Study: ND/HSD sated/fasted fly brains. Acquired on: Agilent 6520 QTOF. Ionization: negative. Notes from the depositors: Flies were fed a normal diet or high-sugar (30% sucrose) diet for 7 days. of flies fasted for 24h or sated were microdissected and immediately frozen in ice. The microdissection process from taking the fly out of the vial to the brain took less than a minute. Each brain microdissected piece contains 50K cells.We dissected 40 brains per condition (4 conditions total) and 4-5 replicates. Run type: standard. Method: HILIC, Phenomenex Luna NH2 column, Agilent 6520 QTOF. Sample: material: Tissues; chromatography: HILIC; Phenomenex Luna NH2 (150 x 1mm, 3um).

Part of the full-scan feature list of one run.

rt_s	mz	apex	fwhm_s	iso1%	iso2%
1678	192.068	7.2e2	12	-	-
1679	177.040	8.8e2	10	-	-
1679	199.172	5.6e2	12	-	-
1680	395.866	1.3e3	9	-	-
1680	196.995	7.0e2	27	-	-
1681	414.867	1.7e3	35	-	-
1681	271.158	5.9e2	11	-	-
1682	270.936	8.7e2	6	-	-
1682	330.988	7.2e2	11	-	-
1682	367.887	6.9e2	11	-	-
1683	59.015	1.2e3	22	-	-
1683	290.910	6.8e2	10	-	-
1684	225.510	7.1e2	7	-	-
1685	152.931	1.0e3	72	-	-
1685	521.978	6.7e2	11	-	-
1685	261.057	5.5e2	15	-	-
1686	150.936	1.7e3	66	-	-
1686	211.925	7.5e2	28	-	-
1687	177.042	1.2e3	30	-	-
1687	168.961	9.0e2	6	-	-
1687	209.068	8.2e2	19	-	-
1687	552.806	7.4e2	24	-	-
1687	339.031	5.5e2	39	-	-
1688	227.202	8.0e2	15	-	-
1688	325.020	8.0e2	11	-	-
1688	196.993	6.4e2	18	-	-
1688	235.925	6.0e2	5	-	-
1689	268.902	1.1e3	19	-	-
1689	628.746	6.8e2	13	-	-
1689	115.078	5.8e2	6	-	-
1689	415.870	5.5e2	14	-	-
1690	253.020	1.4e3	37	-	-
1690	268.154	6.2e2	53	-	-
1690	1031.982	5.4e2	83	-	-
1691	367.888	5.8e2	9	-	-
1692	94.982	6.6e2	26	-	-
1693	457.829	6.9e2	20	-	-
1694	171.138	1.4e3	193	-	-
1694	444.863	9.1e2	71	-	-
1694	312.982	8.3e2	8	-	-
1694	256.235	5.9e2	12	-	-
1695	212.917	1.1e3	14	-	-
1695	199.170	8.9e2	24	-	-
1695	233.059	8.3e2	6	-	-
1695	195.035	7.3e2	31	-	-
1695	458.829	6.6e2	12	-	-
1695	330.847	5.8e2	47	-	-
1696	115.075	8.7e2	12	-	-
1696	257.924	7.2e2	12	-	-
1696	235.921	6.6e2	12	-	-
1697	289.909	1.2e3	40	-	-
1698	285.096	1.4e3	26	-	-
1698	194.935	9.4e2	20	-	-
1699	209.935	1.2e3	38	-	-
1699	290.907	1.0e3	41	-	-
1699	152.929	9.4e2	17	-	-
1699	192.069	5.6e2	29	-	-
1700	249.022	1.4e3	9	-	-
1700	365.888	1.1e3	32	-	-
1700	275.106	5.5e2	26	-	-
1701	173.077	1.1e3	10	-	-
1701	270.931	1.0e3	13	-	-
1701	268.899	7.4e2	11	-	-
1701	346.878	6.8e2	31	-	-
1701	112.984	5.7e2	40	-	-
1702	194.906	1.4e3	40	-	-
1702	120.038	1.2e3	22	-	-
1702	325.018	7.7e2	56	-	-
1703	196.903	1.6e3	28	-	-
1705	413.825	1.1e3	42	-	-
1705	536.805	7.8e2	49	-	-
1705	280.984	5.7e2	32	-	-
1705	241.216	5.7e2	12	-	-
1706	152.933	8.6e2	10	-	-
1707	143.108	1.2e3	64	-	-
1707	268.903	8.1e2	8	-	-
1708	193.055	1.0e3	28	-	-
1708	330.911	6.7e2	8	-	-
1708	318.888	5.6e2	18	-	-
1709	1034.992	1.0e3	136	-	-
1710	247.041	1.2e3	23	-	-
1710	552.813	8.1e2	10	-	-
1710	272.880	7.3e2	26	-	-
1711	209.066	8.1e2	17	-	-
1711	257.924	7.6e2	14	-	-
1711	268.900	6.4e2	15	-	-
1711	417.073	6.1e2	66	-	-
1712	276.879	5.8e2	9	-	-
1715	173.077	8.4e2	45	-	-
1715	345.009	6.5e2	27	-	-
1718	365.891	8.4e2	11	-	-
1718	290.905	6.6e2	12	-	-
1718	594.778	5.6e2	13	-	-
1719	235.182	1.6e3	79	-	-
1719	552.806	8.0e2	8	-	-
1720	209.067	8.3e2	17	-	-
1722	152.931	6.1e2	11	-	-
1722	958.971	5.9e2	10	-	-
1723	290.909	6.2e2	17	-	-
1724	195.034	5.9e2	22	-	-
1725	192.906	1.0e3	11	-	-
1726	289.910	6.8e2	21	-	-
1727	372.866	1.1e3	72	-	-
1727	196.905	1.1e3	9	-	-
1727	365.887	8.6e2	9	-	-
1728	354.859	8.2e2	12	-	-
1728	1042.041	6.3e2	33	-	-
1729	166.022	5.8e2	30	-	-
1731	253.021	1.1e3	28	-	-
1734	194.908	1.2e3	25	-	-
1735	398.866	9.4e2	9	-	-
1735	984.007	7.2e2	11	-	-
1735	168.961	6.0e2	27	-	-
1737	414.869	1.1e3	13	-	-
1738	235.921	5.8e2	21	-	-
1739	330.991	8.0e2	28	-	-
1739	209.064	6.6e2	9	-	-
1739	807.991	6.3e2	69	-	-
1740	492.795	5.5e2	17	-	-
1744	227.202	6.6e2	25	-	-
1744	345.007	6.4e2	13	-	-
1745	174.059	7.3e2	21	-	-
1745	233.040	6.3e2	6	-	-
1745	212.918	6.2e2	9	-	-
1746	186.975	1.1e3	15	-	-
1748	270.885	1.4e3	8	-	-
1748	247.041	1.1e3	20	-	-
1748	289.906	6.8e2	11	-	-
1751	120.040	6.8e2	16	-	-
1752	311.905	9.4e2	12	-	-
1752	168.964	6.8e2	6	-	-
1752	209.069	6.8e2	28	-	-
1754	330.987	7.7e2	8	-	-
1754	289.910	7.2e2	31	-	-
1755	212.922	6.0e2	9	-	-
1756	413.823	7.5e2	28	-	-
1757	414.870	1.1e3	6	-	-
1758	290.905	5.9e2	36	-	-
1758	257.925	5.6e2	9	-	-
1759	958.975	6.4e2	29	-	-
1760	173.075	8.2e2	14	-	-
1760	177.042	7.2e2	7	-	-
1760	325.018	6.2e2	19	-	-
1762	330.990	7.2e2	9	-	-
1764	199.169	6.3e2	37	-	-
1765	414.864	9.1e2	6	-	-
1766	186.973	1.5e3	111	-	-
1766	456.831	1.4e3	86	-	-
1767	312.982	7.2e2	11	-	-
1767	290.909	6.4e2	10	-	-
1767	345.011	5.4e2	8	-	-
1769	150.938	1.3e3	9	-	-
1769	196.903	1.3e3	68	-	-
1769	997.015	1.2e3	52	-	-
1769	173.078	1.0e3	6	-	-
1769	193.056	1.0e3	6	-	-
1769	212.917	9.2e2	22	-	-
1769	209.065	8.6e2	13	-	-
1769	211.930	7.1e2	7	-	-
1770	214.914	1.5e3	73	-	-
1770	120.038	1.0e3	32	-	-
1771	473.843	1.0e3	9	-	-
1771	365.888	7.9e2	56	-	-
1771	275.107	7.4e2	8	-	-
1771	339.032	6.0e2	14	-	-
1771	155.061	5.6e2	83	-	-
1772	177.040	1.1e3	31	-	-
1772	353.857	1.1e3	42	-	-
1772	417.073	7.0e2	17	-	-
1772	257.924	6.3e2	5	-	-
1772	261.060	5.4e2	20	-	-
1773	435.084	1.3e3	12	-	-
1773	414.876	1.1e3	9	-	-
1773	193.052	1.1e3	8	-	-
1773	536.809	6.2e2	26	-	-
1773	94.981	5.6e2	9	-	-
1774	270.931	6.3e2	7	-	-
1777	413.831	6.2e2	8	-	-
1778	174.057	7.0e2	16	-	-
1778	284.268	5.6e2	15	-	-
1779	152.931	1.1e3	6	-	-
1779	431.834	5.8e2	31	-	-
1780	270.882	1.7e3	97	-	-
1780	150.935	1.1e3	52	-	-
1780	195.037	5.5e2	7	-	-
1781	249.023	9.6e2	7	-	-
1781	371.869	9.3e2	11	-	-
1781	473.845	9.1e2	72	-	-
1781	137.936	8.3e2	34	-	-
1781	227.204	6.4e2	10	-	-
1782	398.863	1.0e3	94	-	-
1782	706.991	7.0e2	34	-	-
1782	168.963	6.6e2	44	-	-
1782	289.912	5.6e2	13	-	-
1782	256.237	5.5e2	30	-	-
1783	143.108	1.1e3	47	-	-
1783	209.936	5.9e2	16	-	-
1784	312.987	6.0e2	14	-	-
1785	285.100	1.5e3	40	-	-
1786	330.987	6.8e2	19	-	-
